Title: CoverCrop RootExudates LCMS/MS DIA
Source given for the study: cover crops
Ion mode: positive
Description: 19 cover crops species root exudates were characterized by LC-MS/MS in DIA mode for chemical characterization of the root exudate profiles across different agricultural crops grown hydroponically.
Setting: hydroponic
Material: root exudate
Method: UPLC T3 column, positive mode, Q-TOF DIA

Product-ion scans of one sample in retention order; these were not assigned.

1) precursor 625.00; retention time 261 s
m/e rel_int
86.0967 26
91.0546 30
117.0577 45
120.0817 26
128.0507 28
129.0555 37
130.0648 32
146.0607 30
149.0240 34
160.0763 43
175.1190 50
184.0747 25
201.0482 23
207.0662 70
277.0694 29
279.0995 27
328.1866 40
365.1213 1000
365.3148 32
366.1255 168
367.1279 30
369.1186 31
376.1013 47
383.1137 64
484.2891 26
508.2999 196
509.3030 49
569.3151 406
570.3180 102
582.1599 60
583.2938 36
585.2899 37
598.4191 42
620.3994 378
621.4031 128
622.4046 23

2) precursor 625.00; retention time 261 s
m/e rel_int
86.0965 59
91.0543 61
112.1128 47
117.0577 94
120.0809 53
133.0863 56
146.0609 53
149.0245 63
160.0768 88
174.0569 51
175.1192 108
184.0749 54
204.9816 56
207.0664 148
251.0942 47
275.0576 56
311.1826 52
365.1212 863
366.1248 155
369.1187 64
376.1022 123
383.1131 128
484.2910 49
508.2996 449
509.3029 113
547.3307 49
569.3146 1000
570.3184 257
571.3210 56
582.1578 50
583.2941 83
585.2892 91
598.4174 74
620.3999 793
621.4033 250
622.4039 52

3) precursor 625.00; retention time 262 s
m/e rel_int
86.0968 47
91.0548 64
112.1131 50
116.0515 58
117.0586 114
120.0804 43
146.0613 47
149.0242 59
160.0765 79
174.0560 42
175.1192 90
184.0745 43
204.9819 52
207.0663 134
275.0565 46
279.0966 45
311.1822 57
365.1214 257
366.1255 50
369.1189 64
376.1011 182
383.1139 104
484.2883 43
508.3005 344
509.3032 83
526.4344 42
547.3326 47
569.3151 1000
570.3177 243
571.3187 59
583.2956 65
585.2889 86
598.4189 63
620.3998 667
621.4025 228
622.4052 46

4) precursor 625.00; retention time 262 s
m/e rel_int
89.0389 49
91.0543 56
104.0506 53
112.1126 47
116.0503 61
117.0584 132
133.0872 54
145.0539 45
146.0610 50
149.0235 73
160.0762 87
175.1188 98
184.0731 54
185.0427 58
204.9810 70
207.0660 134
214.0469 51
279.1200 46
311.1832 69
365.1226 86
369.1194 64
376.1010 295
377.1051 54
383.1124 95
508.2997 242
509.3025 55
547.3309 45
569.3146 1000
570.3177 254
571.3198 59
583.2942 67
585.2883 84
598.4179 58
620.3996 679
621.4026 209
622.4064 47

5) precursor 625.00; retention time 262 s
m/e rel_int
86.0972 45
89.0390 43
91.0548 50
104.0501 42
114.0934 42
116.0499 56
117.0581 128
133.0874 52
146.0607 41
149.0239 65
160.0761 70
175.1186 75
184.0736 41
185.0424 58
204.9816 73
207.0658 106
214.0482 54
279.1216 41
311.1813 46
369.1190 50
376.1012 344
377.1027 58
383.1137 72
395.0766 45
427.1031 38
508.2997 196
509.3034 47
547.3339 44
569.3149 1000
570.3180 265
571.3190 58
583.2958 53
585.2898 89
598.4178 50
620.4000 539
621.4030 171

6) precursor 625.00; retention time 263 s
m/e rel_int
86.0966 25
91.0540 26
116.0498 24
117.0579 58
120.0815 24
133.0860 39
146.0609 25
149.0237 40
160.0764 39
172.1328 26
175.1183 44
184.0738 25
185.0417 28
204.9810 42
207.0661 61
214.0484 28
279.1202 31
311.1831 27
369.1204 24
376.1007 150
377.1044 28
383.1130 43
395.0769 46
427.1028 34
449.3103 35
508.2996 139
509.3011 37
547.3319 37
569.3146 1000
569.5561 23
570.3178 252
571.3199 57
583.2937 33
585.2890 85
620.3994 256
621.4019 81

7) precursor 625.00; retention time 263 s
m/e rel_int
70.0655 54
77.0395 27
86.0968 73
89.0598 50
91.0545 39
112.1121 30
114.0937 24
117.0579 42
133.0871 58
145.0542 23
149.0243 32
160.0764 36
172.1345 22
175.1194 39
177.1121 25
184.1335 29
204.9824 30
207.0666 52
256.1708 23
279.1213 35
311.1844 24
376.1007 66
383.1140 32
395.0772 48
427.1038 40
449.3113 40
508.3018 113
509.3032 26
547.3329 49
569.3166 1000
570.3195 246
571.3223 52
583.2963 34
585.2905 78
620.4022 162
621.4056 49

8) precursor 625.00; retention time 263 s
m/e rel_int
86.0966 38
112.1124 28
114.0929 24
117.0594 29
120.0812 27
133.0878 52
146.0608 29
149.0240 26
160.0764 46
175.1188 48
184.0740 26
184.1339 37
199.1808 30
207.0662 68
251.0926 24
279.1200 40
311.1838 25
369.1186 27
376.1012 30
383.1134 46
385.2088 33
395.0775 50
427.1037 37
449.3101 64
479.2474 27
508.3001 95
547.3327 50
569.3153 1000
569.5569 32
570.3179 249
571.3201 56
583.2944 62
585.2891 83
598.4182 26
620.3997 236
621.4028 79

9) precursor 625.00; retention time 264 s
m/e rel_int
86.0968 79
91.0547 51
112.1124 62
120.0811 64
133.0877 66
146.0606 52
160.0765 77
166.1226 48
175.1194 77
184.0736 50
184.1338 107
199.1808 65
201.0485 48
207.0660 130
208.1121 53
279.1216 57
284.2213 50
369.1175 56
383.1135 89
385.2090 75
395.0762 46
421.2399 44
427.1059 45
435.2229 51
449.3102 160
479.2488 54
508.3004 88
547.3322 52
569.3148 1000
570.3179 245
571.3194 53
583.2943 121
585.2886 81
598.4172 64
620.3998 520
621.4030 166

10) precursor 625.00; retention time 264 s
m/e rel_int
86.0967 148
91.0544 142
112.1126 170
114.0918 135
117.0589 98
120.0811 137
130.0666 108
146.0604 116
160.0762 215
166.1227 174
175.1186 205
184.0738 139
184.1332 333
199.1814 126
201.0482 99
207.0661 314
208.1119 210
266.1082 95
275.0556 96
279.1220 98
284.2226 173
311.1829 109
369.1181 133
383.1133 210
385.2082 242
421.2422 155
422.2596 110
435.2220 147
449.3102 384
479.2457 115
569.3143 930
570.3176 250
583.2938 174
598.4192 140
620.3991 1000
621.4020 334

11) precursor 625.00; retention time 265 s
m/e rel_int
86.0965 226
91.0546 221
105.0708 153
112.1128 337
114.0929 231
115.0549 149
120.0809 229
127.0410 136
128.0513 170
130.0517 154
145.0519 149
146.0608 210
149.0241 145
160.0761 337
166.1228 373
175.1187 344
184.0738 227
184.1337 759
201.0481 158
207.0660 508
208.1113 351
284.2223 395
311.1818 202
369.1178 206
383.1128 318
385.2079 438
421.2414 298
435.2202 276
449.3095 786
450.3119 147
479.2475 177
569.3138 504
583.2943 141
607.3689 144
620.3998 1000
621.4022 309

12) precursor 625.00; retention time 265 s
m/e rel_int
86.0965 221
91.0542 232
112.1123 471
114.0923 241
115.0548 197
117.0579 168
120.0813 313
130.0656 179
145.0532 198
146.0607 260
149.0255 190
160.0759 379
166.1233 346
175.1186 395
184.0748 268
184.1334 751
207.0660 615
208.1121 369
273.1692 155
275.0565 168
279.0939 159
284.2225 352
311.1824 272
369.1198 270
383.1125 371
385.2095 377
421.2419 404
435.2206 347
449.3097 1000
450.3127 240
479.2465 265
482.2836 224
552.1489 208
607.3683 186
620.3991 487
621.4013 162

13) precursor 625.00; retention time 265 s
m/e rel_int
86.0969 161
91.0545 168
112.1124 372
114.0932 188
115.0542 122
117.0577 135
120.0813 220
128.0528 191
129.0629 127
130.0652 127
145.0513 131
146.0606 197
156.0790 131
160.0761 284
166.1232 166
175.1183 277
184.0739 220
184.1333 317
201.0504 142
207.0659 437
208.1120 183
273.1674 142
284.2237 165
311.1826 277
369.1169 186
383.1120 275
385.2089 197
421.2408 409
435.2192 251
449.3093 1000
450.3118 262
479.2473 186
482.2860 187
552.1481 212
607.3689 157
620.3972 142

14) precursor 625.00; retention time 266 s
m/e rel_int
84.0816 71
86.0964 98
91.0548 108
112.1122 205
114.0925 110
115.0537 70
117.0573 71
120.0810 128
128.0489 75
130.0661 73
145.0519 85
146.0604 106
160.0756 175
175.1187 172
184.0734 128
184.1334 80
207.0659 268
273.1674 92
275.0566 81
279.0942 73
287.0566 83
311.1827 176
328.1872 75
369.1173 94
383.1136 151
385.2087 78
421.2412 339
422.2452 77
435.2202 158
449.3096 1000
450.3120 240
465.2709 90
479.2462 81
482.2845 81
552.1477 130
607.3688 91

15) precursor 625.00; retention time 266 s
m/e rel_int
86.0971 86
91.0546 87
112.1124 141
114.0922 111
117.0579 61
120.0813 128
128.0506 72
130.0638 76
146.0604 97
160.0755 147
175.1194 141
184.0738 114
207.0660 202
227.1750 58
231.1340 60
271.0881 87
273.1685 107
275.0564 58
279.0946 69
287.0567 59
311.1833 160
328.1862 72
330.1234 73
369.1186 93
383.1129 132
385.2094 65
421.2402 299
427.3286 62
435.2206 189
449.3099 1000
450.3127 246
465.2716 121
479.2452 61
482.2854 64
552.1490 101
607.3686 67

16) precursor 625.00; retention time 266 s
m/e rel_int
86.0969 106
91.0546 93
104.1075 73
112.1124 163
114.0923 120
115.0546 75
117.0581 77
120.0814 127
128.0497 72
130.0647 83
145.0517 72
146.0610 106
157.1342 77
160.0756 155
172.1335 78
175.1183 153
184.0740 153
207.0660 237
227.1763 78
231.1350 74
271.0885 119
273.1677 115
311.1818 127
328.1863 113
330.1252 102
369.1171 92
383.1125 132
385.2094 86
421.2407 260
435.2206 246
436.2241 83
449.3094 1000
450.3124 241
465.2704 137
552.1491 98
607.3666 89

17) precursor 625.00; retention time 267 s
m/e rel_int
86.0967 148
91.0551 108
112.1125 232
115.0552 103
117.0595 156
120.0811 154
128.0601 140
130.0645 160
146.0607 141
157.1342 97
160.0762 252
175.1188 200
184.0744 219
207.0660 345
227.1761 98
231.1349 164
263.1287 95
271.0874 173
273.1682 141
311.1827 167
328.1864 193
330.1246 119
369.1169 146
383.1131 218
421.2410 312
435.2191 312
436.2267 103
449.1993 95
449.3100 1000
450.3123 210
465.2686 137
479.2453 99
482.2872 102
535.3536 99
552.1495 161
607.3674 116

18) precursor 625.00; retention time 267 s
m/e rel_int
86.0969 235
91.0543 211
104.1082 176
112.1130 323
114.0922 176
115.0550 173
117.0597 280
120.0815 264
128.0502 168
130.0650 293
145.0519 161
146.0608 272
152.0607 168
160.0766 445
175.1187 322
184.0741 413
207.0659 580
231.1353 277
271.0889 384
273.1682 181
311.1828 268
328.1863 369
369.1180 220
383.1129 364
393.1896 163
421.2416 699
435.2212 491
436.2279 184
449.2000 163
449.3099 1000
450.3131 226
479.2467 186
482.2859 179
535.3527 194
552.1486 258
607.3658 166

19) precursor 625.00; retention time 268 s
m/e rel_int
86.0968 238
91.0542 228
112.1124 342
114.0915 200
115.0547 258
117.0584 286
120.0812 299
128.0517 255
128.0629 227
130.0652 438
146.0610 299
160.0758 585
175.1181 449
184.0742 457
201.0495 204
207.0663 710
231.1351 278
271.0874 632
273.1684 221
275.0551 205
279.0958 221
311.1829 327
328.1854 403
369.1175 329
383.1132 437
393.1891 208
421.2417 1000
422.2435 200
435.2204 580
436.2263 250
449.3093 924
450.3109 203
482.2867 198
535.3505 241
552.1495 217
607.3680 206

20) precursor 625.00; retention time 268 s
m/e rel_int
86.0972 181
91.0551 226
112.1124 281
114.0917 198
115.0538 186
117.0580 250
120.0819 253
128.0620 274
130.0647 491
146.0605 241
152.0614 175
160.0760 500
171.0819 205
175.1191 417
184.0735 387
201.0490 173
207.0666 687
231.1347 199
271.0877 759
272.0920 195
273.1676 259
287.0565 176
311.1829 269
328.1865 302
369.1188 275
383.1123 405
421.2412 748
435.2209 528
436.2268 225
449.1990 176
449.3094 1000
450.3116 243
482.2843 178
535.3505 178
544.1447 183
607.3691 193

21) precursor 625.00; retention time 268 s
m/e rel_int
86.0970 132
91.0550 156
112.1125 166
114.0929 189
115.0547 172
117.0590 186
120.0811 161
128.0615 133
130.0639 363
146.0600 151
152.0605 118
156.0782 114
160.0761 372
171.0820 150
175.1188 278
184.0734 224
201.0487 132
202.1597 114
207.0659 441
271.0876 490
272.0929 153
273.1681 293
275.0557 115
279.0951 113
287.0561 113
311.1830 136
328.1851 146
369.1171 208
383.1131 297
421.2403 394
435.2200 351
436.2274 133
448.2801 136
449.3092 1000
450.3126 221
588.4083 132

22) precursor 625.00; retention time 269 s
m/e rel_int
86.0968 141
91.0545 151
112.1124 150
114.0924 168
115.0545 132
117.0586 153
120.0814 168
128.0583 139
130.0639 376
145.0521 117
146.0601 148
152.0606 119
160.0759 354
171.0806 122
175.1192 250
184.0737 173
201.0493 120
207.0659 424
271.0873 366
273.1679 408
275.0578 128
279.0956 125
287.0564 108
302.1066 107
311.1831 115
335.1117 138
369.1179 156
383.1138 260
421.2407 361
435.2206 295
449.2022 124
449.3092 1000
450.3126 243
588.4091 178
613.3389 185
614.3353 102

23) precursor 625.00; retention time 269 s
m/e rel_int
86.0966 190
91.0543 191
112.1123 208
114.0930 227
115.0544 227
117.0594 276
120.0815 225
128.0623 240
129.0686 151
130.0641 692
145.0516 180
146.0611 234
152.0608 203
160.0760 530
171.0820 274
175.1185 375
184.0738 278
201.0490 188
207.0661 612
271.0878 352
273.1681 741
275.0563 179
279.0947 167
287.0546 163
311.1825 202
335.1112 222
369.1190 277
383.1134 395
421.2410 657
435.2206 549
449.1985 172
449.3090 1000
450.3136 250
588.4094 305
613.3391 834
614.3406 303

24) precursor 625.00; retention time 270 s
m/e rel_int
86.0966 121
91.0547 143
112.1131 119
114.0931 131
115.0538 139
117.0584 161
120.0808 123
128.0590 308
130.0642 420
145.0529 126
146.0602 160
152.0600 128
156.0761 100
160.0758 318
171.0815 194
175.1185 193
184.0729 172
201.0484 113
207.0660 387
271.0884 141
273.1683 509
279.0942 117
311.1846 127
335.1113 146
369.1191 140
383.1125 225
421.2408 572
422.2442 126
435.2197 427
436.2239 99
449.1993 136
449.3094 296
588.4099 285
612.3020 103
613.3398 1000
614.3426 313

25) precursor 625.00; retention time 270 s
m/e rel_int
84.0812 60
86.0969 78
91.0545 67
112.1122 69
114.0925 66
115.0543 96
117.0584 100
120.0809 77
128.0599 185
129.0663 92
130.0649 310
145.0532 79
146.0612 104
152.0620 93
160.0757 241
171.0819 134
175.1187 127
184.0741 96
207.0656 221
273.1678 338
275.0579 71
311.1838 72
335.1108 93
369.1191 95
383.1130 147
421.2410 396
422.2458 83
435.2205 296
436.2225 62
449.2010 80
449.3094 76
588.4099 227
589.4146 75
613.3409 1000
614.3435 278
615.3445 73

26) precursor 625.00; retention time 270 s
m/e rel_int
86.0968 59
91.0548 71
105.0705 51
114.0930 60
115.0541 78
117.0589 92
120.0818 66
128.0611 135
130.0656 281
133.0871 64
144.0802 58
145.0525 57
146.0614 79
152.0606 58
160.0762 215
171.0829 116
174.0576 49
175.1190 111
184.0741 70
207.0659 182
273.1677 282
311.1841 52
335.1117 49
369.1181 63
383.1129 110
421.2411 276
422.2461 57
435.2203 190
449.1985 62
538.2846 61
588.4093 212
589.4121 63
591.3589 61
613.3405 1000
614.3442 267
615.3455 66

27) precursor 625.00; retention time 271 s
m/e rel_int
86.0970 58
91.0544 61
112.1123 54
114.0918 51
115.0539 59
117.0583 76
120.0807 53
127.0537 46
128.0506 52
128.0596 69
130.0642 226
133.0875 73
144.0809 77
145.0528 61
146.0606 71
160.0760 193
171.0820 76
175.1182 105
184.0742 63
201.0491 45
207.0662 173
235.1690 58
273.1680 265
287.0562 46
369.1199 77
383.1125 101
421.2411 242
435.2195 131
538.2821 60
588.4094 161
589.4124 50
591.3585 64
613.3398 1000
614.3438 286
615.1708 48
615.3454 61

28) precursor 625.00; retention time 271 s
m/e rel_int
86.0969 48
91.0544 55
114.0924 56
115.0547 54
117.0584 63
120.0812 52
128.0517 52
130.0646 167
133.0869 62
144.0807 62
145.0528 49
146.0604 64
160.0758 141
171.0853 53
175.1183 95
184.0743 58
201.0473 45
207.0660 158
235.1698 66
249.0004 54
257.1067 79
258.1120 58
259.1234 46
273.1676 253
311.1834 48
369.1190 63
383.1135 98
421.2407 197
422.2438 45
435.2207 94
449.3098 52
588.4105 80
591.3588 63
613.3403 1000
614.3445 266
615.3450 63

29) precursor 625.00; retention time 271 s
m/e rel_int
86.0966 37
91.0544 40
112.1125 37
114.0919 51
115.0544 38
117.0586 39
120.0807 39
128.0512 43
130.0645 102
133.0877 62
144.0810 38
146.0607 45
160.0759 92
171.0907 45
175.1189 71
184.0729 43
207.0658 119
235.1695 35
249.0008 55
256.0987 38
257.1067 90
258.1127 59
259.1219 54
273.1683 204
275.0579 38
279.0947 34
369.1165 50
383.1131 74
421.2411 101
435.2189 50
449.3091 72
591.3591 59
608.3832 39
613.3404 1000
614.3435 279
615.3456 65

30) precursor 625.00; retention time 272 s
m/e rel_int
91.0543 25
114.0923 32
115.0545 24
120.0813 29
130.0651 65
133.0865 60
146.0604 27
154.0653 27
160.0764 55
171.0922 30
175.1186 47
177.1128 27
184.0732 28
207.0656 80
249.0001 42
256.0994 35
257.1071 94
258.1133 55
259.1222 61
273.1676 127
275.0569 24
332.1377 27
337.2106 30
346.1013 22
369.1176 34
383.1129 49
421.2405 30
449.3106 78
498.3046 25
591.3581 63
608.3842 40
613.3403 1000
613.5912 22
614.3441 274
615.1684 40
615.3462 63

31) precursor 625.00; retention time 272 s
m/e rel_int
89.0605 21
91.0552 23
114.0919 28
115.0544 21
117.0594 22
120.0822 26
130.0648 70
133.0869 61
144.0822 22
146.0607 21
154.0654 33
160.0758 43
171.0922 37
175.1185 38
177.1134 26
184.0742 22
207.0660 79
249.0004 44
256.1007 46
257.1075 124
258.1141 83
259.1229 78
273.1680 94
332.1389 32
337.2104 22
369.1201 25
383.1131 43
449.3100 82
498.3067 22
591.3591 60
608.3854 37
613.3411 1000
613.5917 24
614.3445 270
615.1696 55
615.3461 63

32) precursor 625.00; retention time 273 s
m/e rel_int
91.0548 39
114.0920 48
117.0582 40
120.0811 35
128.0498 37
130.0646 116
133.0864 56
146.0606 39
154.0658 63
160.0765 69
171.0922 73
175.1188 58
184.0737 37
207.0658 118
215.0827 35
243.0933 37
245.1082 42
249.0011 85
256.0994 92
257.1071 262
258.1135 157
259.1224 164
260.1265 33
273.1682 107
332.1396 74
337.2100 43
346.1014 53
369.1183 40
383.1122 59
449.3097 143
450.3125 36
591.3591 61
613.3405 1000
614.3438 268
615.1688 79
615.3466 63

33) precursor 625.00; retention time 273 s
m/e rel_int
114.0924 112
115.0545 83
117.0579 90
120.0812 80
130.0648 294
154.0659 172
160.0763 167
163.0339 86
169.0779 84
171.0921 218
175.1190 126
205.0808 147
207.0662 249
215.0814 79
243.0931 104
244.0997 83
245.1084 124
249.0005 259
255.0929 98
256.1002 263
257.1072 729
258.1140 448
259.1229 466
260.1257 91
273.1684 161
332.1395 210
337.2093 99
346.1017 154
369.1198 93
383.1140 127
449.3096 382
450.3119 96
498.3050 79
613.3403 1000
614.3436 263
615.1678 109

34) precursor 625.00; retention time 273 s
m/e rel_int
91.0549 93
114.0926 152
115.0548 94
117.0583 105
120.0811 97
128.0493 94
130.0649 392
154.0658 242
160.0759 190
163.0335 140
169.0770 113
171.0922 276
175.1192 143
184.0734 100
205.0804 272
207.0663 279
243.0937 134
244.1001 106
245.1081 148
249.0002 458
255.0922 133
256.1000 332
257.1076 1000
258.1141 614
259.1226 646
260.1266 134
273.1686 130
332.1398 265
337.2104 180
346.1012 172
383.1130 151
449.3102 438
450.3137 104
577.2257 127
613.3400 371
614.3425 112

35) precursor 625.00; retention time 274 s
m/e rel_int
114.0923 146
115.0549 82
120.0811 83
128.0510 104
130.0654 362
154.0656 223
160.0759 145
163.0341 134
169.0767 99
171.0921 306
175.1193 114
205.0800 203
207.0661 215
215.0807 93
243.0929 118
244.0992 95
245.1079 147
249.0005 424
255.0921 122
256.0999 338
257.1074 1000
258.1143 601
259.1227 614
260.1265 131
270.1037 89
273.1682 109
332.1395 250
337.2090 187
346.1014 101
369.1182 81
383.1129 113
436.2793 77
449.3099 435
450.3120 104
577.2243 112
613.3406 99

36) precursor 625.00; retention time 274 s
m/e rel_int
114.0921 110
115.0546 77
120.0811 79
128.0533 103
130.0653 379
144.0816 73
154.0655 235
160.0763 118
163.0328 71
169.0770 103
171.0920 297
175.1195 106
184.0750 74
205.0802 138
207.0662 199
215.0823 86
217.0889 79
243.0930 126
244.1000 107
245.1076 158
249.0008 303
255.0918 132
256.1001 342
257.1078 1000
258.1143 626
259.1228 646
260.1263 120
270.1042 82
273.1693 106
284.1178 78
332.1396 269
337.2100 155
383.1138 94
449.3102 553
450.3136 138
577.2250 76

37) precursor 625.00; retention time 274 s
m/e rel_int
114.0920 80
115.0540 67
127.0541 61
128.0524 107
130.0649 360
154.0654 241
160.0761 101
169.0763 94
171.0919 304
175.1194 81
205.0795 66
207.0663 179
215.0811 89
217.0894 59
243.0929 129
244.0990 100
245.1075 140
248.9999 141
255.0923 120
256.0999 346
257.1076 1000
258.1143 630
259.1225 647
260.1257 128
270.1041 70
273.1681 97
284.1185 138
330.1236 113
332.1394 266
333.1431 61
337.2100 92
369.1186 64
383.1123 74
449.3101 690
450.3134 165
621.3839 100

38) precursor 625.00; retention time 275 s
m/e rel_int
115.0540 64
128.0516 93
130.0651 354
146.0607 56
154.0657 238
160.0766 94
169.0767 92
171.0919 297
174.0561 60
175.1188 69
184.0740 60
207.0661 178
215.0827 85
217.0895 60
243.0932 137
244.0991 98
245.1069 150
249.0011 56
255.0927 120
256.0999 335
257.1074 1000
258.1144 630
259.1226 646
260.1265 135
273.1683 77
284.1192 201
285.1213 56
330.1243 181
332.1397 265
333.1431 60
369.1189 58
383.1137 64
385.2084 78
449.3102 585
450.3130 130
621.3837 119

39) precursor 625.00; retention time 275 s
m/e rel_int
115.0533 60
128.0517 96
130.0651 338
144.0807 58
146.0607 56
154.0656 239
160.0762 94
169.0768 94
171.0919 294
174.0553 75
175.1189 65
184.0742 64
207.0659 147
215.0817 87
217.0895 64
228.0679 77
243.0933 133
244.0993 96
245.1075 153
255.0924 125
256.0998 344
257.1075 1000
258.1141 625
259.1229 638
260.1260 129
284.1186 277
285.1222 69
330.1244 240
331.1258 57
332.1394 269
333.1423 63
383.1127 66
385.2072 112
449.3105 386
450.3130 92
621.3835 137

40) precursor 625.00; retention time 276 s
m/e rel_int
115.0545 68
128.0515 98
130.0652 327
146.0614 67
154.0656 235
159.0322 68
160.0765 105
169.0768 98
171.0916 296
174.0556 104
175.1190 74
184.0741 74
207.0661 143
215.0821 92
217.0892 70
228.0681 79
243.0925 113
244.0992 85
245.1074 150
255.0920 119
256.0998 336
257.1077 1000
258.1143 600
259.1227 616
260.1255 118
284.1187 413
285.1221 90
306.0226 62
330.1241 375
331.1263 84
332.1388 257
383.1130 65
385.2072 162
449.3101 203
465.2683 62
621.3836 142
